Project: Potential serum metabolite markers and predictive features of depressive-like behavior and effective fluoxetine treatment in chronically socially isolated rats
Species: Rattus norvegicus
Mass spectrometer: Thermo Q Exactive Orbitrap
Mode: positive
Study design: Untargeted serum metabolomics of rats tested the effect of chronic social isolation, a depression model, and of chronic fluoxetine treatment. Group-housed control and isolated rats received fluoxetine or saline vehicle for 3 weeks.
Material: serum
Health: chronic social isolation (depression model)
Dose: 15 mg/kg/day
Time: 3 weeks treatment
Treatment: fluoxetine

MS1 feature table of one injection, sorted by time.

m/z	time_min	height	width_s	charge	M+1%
90.055	13.49	1.2e6	33	-	-
582.292	13.49	9.2e5	17	2	52
84.081	13.49	6.3e5	27	-	-
238.154	13.49	5.9e5	13	-	-
266.159	13.49	4.1e5	13	-	-
246.094	13.49	2.1e5	33	-	-
668.335	13.49	1.6e5	13	2	48
243.145	13.49	1.1e5	17	-	-
110.060	13.49	8.5e4	50	-	-
262.103	13.49	7.0e4	13	-	-
88.050	13.49	4.8e4	281	-	-
107.967	13.49	4.0e4	57	-	-
227.084	13.49	2.8e4	93	-	-
202.122	13.49	1.7e4	37	-	-
121.065	13.49	1.7e4	17	-	-
227.139	13.54	1.6e5	13	-	-
270.977	13.54	6.2e4	27	-	-
245.160	13.54	4.0e4	13	-	-
667.239	13.54	3.3e4	17	-	-
181.008	13.54	2.4e4	57	-	-
196.004	13.54	2.2e4	53	-	-
180.102	13.54	1.9e4	50	-	-
222.068	13.54	1.8e4	30	-	-
474.255	13.60	7.7e4	20	-	-
643.807	13.60	6.1e4	13	2	44
518.320	13.60	5.9e4	20	-	-
542.320	13.60	3.0e4	40	-	-
165.010	13.60	2.2e4	66	-	-
219.097	13.60	2.2e4	40	-	-
189.046	13.60	2.1e4	99	-	-
105.042	13.65	1.2e6	26	-	-
144.982	13.65	9.5e5	17	-	-
114.066	13.65	5.7e5	36	-	-
74.060	13.65	4.1e5	30	-	-
120.065	13.65	3.1e5	138	-	-
135.003	13.65	1.2e5	63	-	-
124.089	13.65	1.2e5	63	-	-
309.129	13.65	7.5e4	20	-	-
83.040	13.65	6.2e4	59	-	-
83.080	13.65	6.2e4	27	-	-
213.134	13.65	6.1e4	13	-	-
250.177	13.65	5.4e4	60	-	-
393.297	13.65	4.7e4	67	-	-
183.989	13.65	4.3e4	125	-	-
189.073	13.65	4.2e4	83	-	-
246.108	13.65	3.7e4	17	-	-
413.265	13.65	2.8e4	50	-	-
128.082	13.65	2.4e4	159	-	-
406.328	13.65	2.3e4	53	-	-
780.548	13.65	2.1e4	17	-	-
238.083	13.65	2.1e4	27	-	-
388.341	13.65	2.1e4	17	-	-
189.080	13.65	1.8e4	50	-	-
777.374	13.71	6.0e5	13	2	81
305.124	13.71	7.5e4	20	-	-
260.052	13.71	7.3e4	13	-	-
274.176	13.71	4.3e4	13	-	-
130.061	13.71	3.9e4	136	-	-
352.320	13.71	3.1e4	102	-	-
183.010	13.71	2.4e4	93	-	-
128.951	13.71	2.4e4	23	-	-
227.175	13.76	9.2e4	17	-	-
182.092	13.82	1.4e5	17	-	-
146.117	13.87	2.8e4	123	-	-
187.126	13.87	2.0e4	30	-	-
187.144	13.93	2.8e5	13	-	-
125.015	13.93	2.5e5	36	-	-
61.029	13.93	1.5e5	148	-	-
83.069	13.93	8.0e4	30	-	-
98.983	13.93	7.8e4	16	-	-
71.072	13.93	7.7e4	10	-	-
83.040	13.93	6.2e4	23	-	-
392.105	13.93	3.6e4	20	-	-
254.094	13.93	3.3e4	43	-	-
132.081	13.93	2.7e4	113	-	-
236.164	13.93	2.5e4	79	-	-
221.092	13.93	2.4e4	132	-	-
119.060	13.93	2.2e4	43	-	-
167.999	13.93	2.1e4	40	-	-
165.102	13.93	1.8e4	33	-	-
296.065	13.98	1.4e6	16	1	8
794.295	13.98	1.0e6	13	1	26
221.018	13.98	8.8e5	20	1	6
124.999	13.98	6.7e5	16	-	-
84.081	13.98	6.6e5	49	-	-
84.057	13.98	6.4e5	119	-	-
64.526	13.98	5.3e5	13	-	-
665.745	13.98	3.9e5	13	2	44
553.168	13.98	3.9e5	13	1	16
605.181	13.98	3.8e5	13	1	21
348.078	13.98	3.3e5	23	1	12
537.696	13.98	3.0e5	13	-	-
140.011	13.98	3.0e5	13	-	-
408.643	13.98	2.7e5	13	-	-
60.045	13.98	2.6e5	26	-	-
166.026	13.98	2.4e5	13	-	-
98.984	13.98	1.9e5	13	-	-
70.065	13.98	1.8e5	76	-	-
571.187	13.98	1.8e5	13	-	-
213.159	13.98	1.5e5	16	-	-
317.158	13.98	1.3e5	20	-	-
284.106	13.98	1.2e5	13	-	-
443.587	13.98	1.1e5	16	-	-
358.034	13.98	1.0e5	20	-	-
442.637	13.98	9.5e4	13	-	-
70.022	13.98	7.4e4	16	-	-
358.112	13.98	6.6e4	13	-	-
571.688	13.98	5.9e4	13	-	-
409.145	13.98	5.9e4	13	-	-
141.102	13.98	5.4e4	30	-	-
579.682	13.98	5.2e4	13	-	-
64.777	13.98	5.2e4	13	-	-
157.061	13.98	5.1e4	106	-	-
476.630	13.98	4.5e4	13	-	-
443.604	13.98	4.3e4	16	-	-
520.507	13.98	3.2e4	268	-	-
703.573	13.98	2.2e4	33	-	-
258.122	14.04	4.1e5	23	-	-
83.052	14.04	8.3e4	53	-	-
595.151	14.04	5.1e4	16	-	-
622.171	14.04	4.7e4	16	-	-
380.016	14.04	3.8e4	23	-	-
242.102	14.04	3.0e4	36	-	-
83.075	14.04	3.0e4	46	-	-
80.037	14.04	2.8e4	119	-	-
249.105	14.04	2.5e4	178	-	-
168.077	14.04	1.7e4	69	-	-
231.170	14.09	8.2e5	16	1	11
74.060	14.09	4.3e5	43	-	-
60.056	14.09	4.0e5	20	-	-
146.165	14.09	9.6e4	80	-	-
83.068	14.09	9.2e4	26	-	-
173.128	14.09	8.3e4	20	-	-
810.599	14.09	5.3e4	191	1	74
416.066	14.09	3.4e4	26	-	-
127.050	14.09	2.4e4	129	-	-
196.004	14.09	2.0e4	26	-	-
134.071	14.09	1.8e4	69	-	-
83.053	14.14	7.6e4	20	-	-
338.050	14.14	5.4e4	26	-	-
365.069	14.14	4.9e4	26	-	-
147.113	14.14	3.5e4	23	-	-
300.201	14.20	1.7e4	27	-	-
89.043	14.20	1.7e4	43	-	-
161.128	14.25	2.6e5	20	-	-
239.069	14.25	9.7e4	17	-	-
244.165	14.25	7.6e4	13	-	-
254.149	14.25	6.2e4	17	-	-
270.977	14.25	3.3e4	40	-	-
117.102	14.25	1.9e4	215	-	-
144.982	14.31	8.5e5	36	-	-
135.003	14.31	1.1e5	53	-	-
107.967	14.31	3.8e4	46	-	-
216.923	14.31	3.1e4	36	-	-
239.138	14.31	2.6e4	17	-	-
351.157	14.31	2.4e4	17	-	-
174.082	14.31	2.3e4	92	-	-
241.029	14.31	2.1e4	36	-	-
121.974	14.31	1.7e4	33	-	-
521.342	14.37	3.1e4	50	-	-
71.013	14.37	2.0e4	125	-	-
145.097	14.37	1.7e4	33	-	-
229.129	14.42	1.0e6	13	1	9
251.111	14.42	1.3e5	13	-	-
296.127	14.42	8.2e4	13	-	-
273.093	14.42	7.3e4	10	-	-
80.948	14.42	4.7e4	172	-	-
115.095	14.42	2.1e4	33	-	-
222.149	14.42	1.7e4	27	-	-
88.076	14.48	9.3e5	40	-	-
133.133	14.48	6.9e5	17	1	6
60.056	14.48	4.8e5	116	-	-
83.052	14.48	9.4e4	17	-	-
81.042	14.48	3.8e4	33	-	-
136.048	14.48	2.5e4	66	-	-
406.328	14.48	2.4e4	33	-	-
196.126	14.48	2.2e4	33	-	-
160.181	14.48	2.0e4	53	-	-
381.260	14.48	1.9e4	27	-	-
784.581	14.48	1.7e4	50	-	-
154.097	14.48	1.7e4	20	-	-
245.186	14.53	5.7e5	13	1	16
84.057	14.53	5.0e5	59	-	-
187.144	14.53	1.1e5	17	-	-
83.077	14.53	2.8e4	26	-	-
294.938	14.53	1.7e4	36	-	-
83.058	14.59	3.8e5	26	-	-
141.113	14.59	3.7e5	17	-	-
60.045	14.59	2.5e5	46	-	-
250.177	14.59	5.9e4	102	-	-
123.081	14.59	3.5e4	211	-	-
342.336	14.59	2.5e4	82	-	-
201.073	14.59	2.3e4	69	-	-
147.983	14.59	1.9e4	20	-	-
206.113	14.59	1.8e4	13	-	-
144.982	14.64	1.1e6	26	-	-
130.159	14.64	5.7e5	66	-	-
114.066	14.64	5.3e5	46	-	-
255.133	14.64	2.0e5	36	1	13
124.089	14.64	1.5e5	40	-	-
217.154	14.64	8.1e4	23	-	-
240.106	14.64	6.4e4	119	-	-
238.089	14.64	4.4e4	112	-	-
133.063	14.64	2.9e4	36	-	-
368.424	14.64	2.5e4	109	-	-
783.570	14.64	2.2e4	43	-	-
128.062	14.64	2.0e4	36	-	-
203.223	14.64	1.9e4	23	-	-
152.107	14.64	1.9e4	99	-	-
180.086	14.70	3.0e5	16	-	-
162.076	14.70	1.8e5	16	-	-
172.108	14.70	1.4e5	13	-	-
204.147	14.70	1.2e5	26	-	-
460.250	14.70	4.6e4	13	-	-
202.068	14.70	4.6e4	16	-	-
413.265	14.70	2.8e4	33	-	-
316.970	14.70	2.1e4	20	-	-
808.580	14.70	1.9e4	40	-	-
199.119	14.75	1.8e5	13	-	-
212.139	14.75	5.5e4	13	-	-
83.081	14.75	5.1e4	59	-	-
198.123	14.81	1.4e6	13	-	-
220.105	14.81	6.6e5	13	-	-
123.040	14.81	4.9e5	23	-	-
154.134	14.81	4.2e5	13	-	-
260.160	14.81	2.3e5	16	1	12
211.067	14.81	2.8e4	66	-	-
195.005	14.81	2.7e4	43	-	-
100.079	14.81	2.4e4	43	-	-
184.056	14.81	2.4e4	69	-	-
147.084	14.81	2.2e4	36	-	-
204.957	14.81	2.2e4	23	-	-
101.073	14.81	1.9e4	76	-	-
167.081	14.81	1.8e4	49	-	-
523.358	14.81	1.8e4	40	-	-
153.102	14.81	1.8e4	46	-	-
266.186	14.86	5.0e4	13	-	-
151.041	14.86	2.4e4	30	-	-
105.070	14.86	1.9e4	79	-	-
204.153	14.92	7.8e5	26	1	3
225.132	14.92	1.9e5	13	-	-
158.129	14.92	8.3e4	26	-	-
203.140	14.92	6.8e4	10	-	-
247.114	14.92	2.8e4	20	-	-
203.158	14.92	2.6e4	20	-	-
140.082	14.92	2.2e4	112	-	-
85.076	14.92	1.8e4	36	-	-
210.112	14.92	1.8e4	73	-	-
191.154	14.92	1.7e4	30	-	-
884.705	14.97	8.7e4	16	-	-
884.454	14.97	6.2e4	13	-	-
177.996	14.97	2.2e4	59	-	-
277.200	14.97	1.9e4	132	-	-
192.061	15.03	7.4e5	66	1	4
152.036	15.03	4.2e5	63	1	11
206.077	15.03	1.2e5	63	-	-
217.154	15.03	1.2e5	13	-	-
141.051	15.03	7.4e4	63	-	-
114.558	15.03	6.3e4	59	-	-
265.015	15.03	4.4e4	43	-	-
94.546	15.03	2.4e4	69	-	-
119.060	15.03	2.0e4	115	-	-
127.073	15.03	1.8e4	53	-	-
388.341	15.03	1.7e4	59	-	-
104.107	15.08	1.3e6	79	-	-
165.051	15.08	1.2e6	66	1	4
154.990	15.08	9.9e5	13	-	-
138.995	15.08	7.4e5	13	-	-
123.040	15.08	7.0e5	43	1	5
110.020	15.08	6.7e5	13	-	-
223.988	15.08	6.5e5	13	-	-
224.011	15.08	6.3e5	13	-	-
114.066	15.08	5.3e5	30	-	-
164.067	15.08	4.5e5	66	1	6
139.988	15.08	4.0e5	13	-	-
141.113	15.08	3.7e5	56	-	-
195.993	15.08	3.0e5	20	-	-
180.989	15.08	2.9e5	13	-	-
180.022	15.08	2.3e5	13	-	-
226.012	15.08	2.2e5	13	-	-
196.016	15.08	1.9e5	16	-	-
141.958	15.08	1.9e5	13	-	-
181.014	15.08	1.8e5	13	-	-
167.998	15.08	1.8e5	20	-	-
186.981	15.08	1.7e5	13	-	-
141.983	15.08	1.6e5	13	-	-
181.988	15.08	1.5e5	13	-	-
157.006	15.08	1.3e5	13	-	-
110.008	15.08	1.2e5	36	1	14
166.051	15.08	1.2e5	59	-	-
169.977	15.08	1.2e5	13	-	-
153.011	15.08	1.2e5	13	-	-
200.996	15.08	1.1e5	20	-	-
155.974	15.08	9.7e4	13	-	-
178.990	15.08	9.6e4	23	-	-
211.119	15.08	8.9e4	13	-	-
354.931	15.08	8.3e4	30	-	-
137.987	15.08	7.8e4	16	-	-
193.062	15.08	7.6e4	59	-	-
169.045	15.08	7.2e4	66	-	-
296.965	15.08	6.5e4	20	-	-
124.041	15.08	6.3e4	66	-	-
128.951	15.08	6.3e4	33	-	-
209.946	15.08	5.6e4	13	-	-
152.995	15.08	5.3e4	23	-	-
201.991	15.08	4.9e4	23	-	-
137.000	15.08	4.6e4	23	-	-
152.082	15.08	3.1e4	20	-	-
222.022	15.08	3.0e4	72	-	-
152.032	15.08	2.5e4	72	-	-
376.320	15.08	1.9e4	30	-	-
130.122	15.08	1.9e4	36	-	-
216.123	15.08	1.8e4	56	-	-
197.103	15.14	4.3e5	13	1	7
94.045	15.14	1.5e5	72	-	-
276.155	15.14	1.4e5	16	-	-
180.086	15.14	1.0e5	16	-	-
219.085	15.14	8.6e4	13	-	-
206.114	15.14	6.6e4	13	-	-
110.071	15.14	6.1e4	20	-	-
95.044	15.14	4.0e4	46	-	-
151.041	15.14	2.6e4	36	-	-
137.998	15.14	2.4e4	66	-	-
123.091	15.14	2.2e4	112	-	-
222.148	15.14	1.9e4	36	-	-
225.123	15.24	3.6e5	16	1	12
219.134	15.24	2.1e5	13	-	-
240.170	15.24	7.8e4	13	-	-
83.052	15.24	6.6e4	33	-	-
208.075	15.24	2.7e4	63	-	-
73.084	15.24	2.2e4	162	-	-
222.068	15.24	2.1e4	109	-	-
83.075	15.24	2.0e4	33	-	-
92.037	15.24	1.9e4	82	-	-
90.055	15.30	1.2e6	96	-	-
279.685	15.30	2.8e5	16	2	23
223.074	15.30	2.4e5	13	-	-
216.145	15.30	2.4e5	13	-	-
70.065	15.30	1.6e5	36	-	-
317.181	15.30	1.2e5	13	-	-
239.138	15.30	1.2e5	13	-	-
110.008	15.30	1.1e5	33	-	-
170.041	15.30	8.3e4	72	-	-
166.064	15.30	7.7e4	63	-	-
108.576	15.30	7.6e4	16	-	-
288.118	15.30	5.5e4	13	-	-
124.024	15.30	5.4e4	66	-	-
188.127	15.30	4.1e4	20	-	-
352.320	15.30	2.9e4	126	-	-
151.030	15.30	2.8e4	53	-	-
82.013	15.30	2.6e4	46	-	-
98.096	15.30	2.3e4	30	-	-
128.143	15.30	2.1e4	33	-	-
112.087	15.30	1.9e4	23	-	-
257.303	15.30	1.9e4	109	-	-
134.060	15.30	1.8e4	82	-	-
143.118	15.35	5.5e5	13	-	-
196.153	15.35	5.3e5	13	-	-
249.045	15.35	5.1e5	13	-	-
210.121	15.35	2.4e5	13	-	-
241.031	15.35	2.0e5	13	-	-
285.119	15.35	1.0e5	13	-	-
232.103	15.35	7.5e4	13	-	-
245.038	15.35	5.6e4	13	-	-
251.040	15.35	3.9e4	13	-	-
293.008	15.35	3.5e4	23	-	-
154.036	15.35	2.9e4	69	-	-
168.016	15.35	1.7e4	30	-	-
203.139	15.41	4.7e5	20	-	-
100.039	15.41	3.8e4	234	-	-
202.122	15.41	2.3e4	69	-	-
183.061	15.41	1.8e4	26	-	-
117.066	15.41	1.7e4	43	-	-
189.134	15.46	1.1e6	16	-	-
144.982	15.46	8.2e5	30	-	-
61.040	15.46	8.2e5	132	-	-
168.076	15.46	2.6e5	20	-	-
124.089	15.46	1.5e5	56	-	-
260.196	15.46	5.8e4	20	-	-
232.165	15.46	4.8e4	10	-	-
211.056	15.46	3.7e4	63	-	-
160.075	15.46	2.8e4	46	-	-
167.089	15.46	2.4e4	86	-	-
238.115	15.46	2.3e4	96	-	-
244.238	15.46	2.2e4	66	-	-
242.075	15.46	2.0e4	115	-	-
225.196	15.46	1.9e4	56	-	-
112.112	15.46	1.8e4	30	-	-
88.076	15.52	9.9e5	82	-	-
84.081	15.52	7.7e5	92	-	-
288.202	15.52	4.7e5	16	-	-
60.045	15.52	2.4e5	56	-	-
146.165	15.52	2.0e5	36	-	-
259.139	15.52	1.4e5	13	-	-
189.073	15.52	5.6e4	89	-	-
125.986	15.52	3.1e4	119	-	-
248.983	15.52	2.6e4	76	-	-
118.122	15.52	2.0e4	149	-	-
150.091	15.52	1.9e4	92	-	-
115.095	15.52	1.8e4	20	-	-
